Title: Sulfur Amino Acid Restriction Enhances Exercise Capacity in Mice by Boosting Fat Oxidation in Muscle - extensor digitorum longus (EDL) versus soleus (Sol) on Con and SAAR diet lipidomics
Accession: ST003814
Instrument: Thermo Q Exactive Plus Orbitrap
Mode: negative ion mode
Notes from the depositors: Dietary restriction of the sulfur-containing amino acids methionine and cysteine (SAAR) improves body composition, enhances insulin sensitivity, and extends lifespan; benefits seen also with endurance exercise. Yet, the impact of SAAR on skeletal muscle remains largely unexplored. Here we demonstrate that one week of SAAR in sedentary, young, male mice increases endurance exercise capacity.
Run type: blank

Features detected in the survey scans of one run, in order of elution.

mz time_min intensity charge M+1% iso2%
963.780 13.30 3.6e4 - - -
331.176 13.30 2.1e4 - - -
382.971 13.30 2.1e4 - - -
849.678 13.30 2.0e4 - - -
849.638 13.33 4.0e4 - - -
842.801 13.35 4.6e4 - - -
965.865 13.35 4.6e4 - - -
815.648 13.35 4.3e4 - - -
255.103 13.35 3.0e4 - - -
807.631 13.37 4.0e4 - - -
234.158 13.37 3.9e4 - - -
672.589 13.37 3.9e4 - - -
835.507 13.37 3.3e4 - - -
469.029 13.37 2.9e4 - - -
253.144 13.37 2.8e4 - - -
384.931 13.37 2.3e4 - - -
283.415 13.40 4.9e4 - - -
341.924 13.40 2.8e4 - - -
283.155 13.40 2.4e4 - - -
763.268 13.40 2.4e4 - - -
339.290 13.40 2.3e4 - - -
767.565 13.42 4.2e4 - - -
619.568 13.42 3.7e4 - - -
688.967 13.42 3.3e4 - - -
283.118 13.42 3.2e4 - - -
255.362 13.42 3.1e4 - - -
760.297 13.42 2.9e4 - - -
725.640 13.42 2.8e4 - - -
419.314 13.42 2.7e4 - - -
642.531 13.42 2.6e4 - - -
619.309 13.42 2.5e4 - - -
705.962 13.42 2.5e4 - - -
267.197 13.42 2.3e4 - - -
686.569 13.42 2.3e4 - - -
313.174 13.42 1.8e4 - - -
523.330 13.44 4.0e4 - - -
522.322 13.47 5.6e4 - - -
769.569 13.47 2.7e4 - - -
260.917 13.47 2.1e4 - - -
787.305 13.47 2.1e4 - - -
317.124 13.47 2.0e4 - - -
271.155 13.47 1.7e4 - - -
295.155 13.49 2.7e4 - - -
675.990 13.49 2.7e4 - - -
585.502 13.49 2.4e4 - - -
239.060 13.49 2.4e4 - - -
299.114 13.49 2.4e4 - - -
718.985 13.49 2.4e4 - - -
768.312 13.49 2.0e4 - - -
732.590 13.49 1.9e4 - - -
763.282 13.51 2.2e4 - - -
239.202 13.54 2.1e4 - - -
297.135 13.54 2.1e4 - - -
285.171 13.54 1.9e4 - - -
862.444 13.54 1.7e4 - - -
736.223 13.54 1.7e4 - - -
305.179 13.56 4.7e4 - - -
724.622 13.56 3.0e4 - - -
705.574 13.56 2.5e4 - - -
256.913 13.56 2.3e4 - - -
277.181 13.56 2.1e4 - - -
722.651 13.56 2.1e4 - - -
271.192 13.56 1.7e4 - - -
769.647 13.59 3.8e4 1 59 -
887.618 13.59 2.3e4 - - -
755.531 13.59 2.1e4 - - -
215.010 13.59 1.9e4 - - -
275.150 13.59 1.7e4 - - -
263.940 13.59 1.5e4 - - -
668.656 13.61 3.5e4 - - -
742.979 13.61 3.5e4 - - -
740.588 13.61 2.2e4 - - -
378.945 13.61 2.2e4 - - -
713.634 13.61 1.8e4 - - -
737.676 13.63 3.0e4 - - -
283.114 13.63 2.6e4 - - -
202.903 13.63 2.5e4 - - -
842.580 13.66 4.9e4 - - -
593.551 13.66 4.2e4 - - -
841.576 13.66 3.4e4 - - -
677.610 13.66 3.2e4 - - -
255.105 13.66 2.5e4 - - -
331.177 13.66 1.7e4 - - -
347.171 13.66 1.6e4 - - -
237.871 13.68 3.1e4 - - -
384.356 13.68 2.9e4 - - -
286.036 13.68 2.6e4 - - -
225.186 13.68 1.4e4 - - -
422.928 13.70 3.6e4 - - -
703.300 13.70 3.5e4 - - -
551.504 13.70 3.0e4 - - -
707.621 13.70 2.6e4 - - -
554.313 13.70 2.2e4 - - -
690.285 13.73 5.4e4 - - -
563.541 13.73 4.6e4 - - -
747.269 13.73 2.9e4 - - -
649.614 13.73 2.5e4 - - -
259.921 13.73 1.9e4 - - -
836.510 13.73 1.6e4 - - -
341.966 13.75 3.1e4 - - -
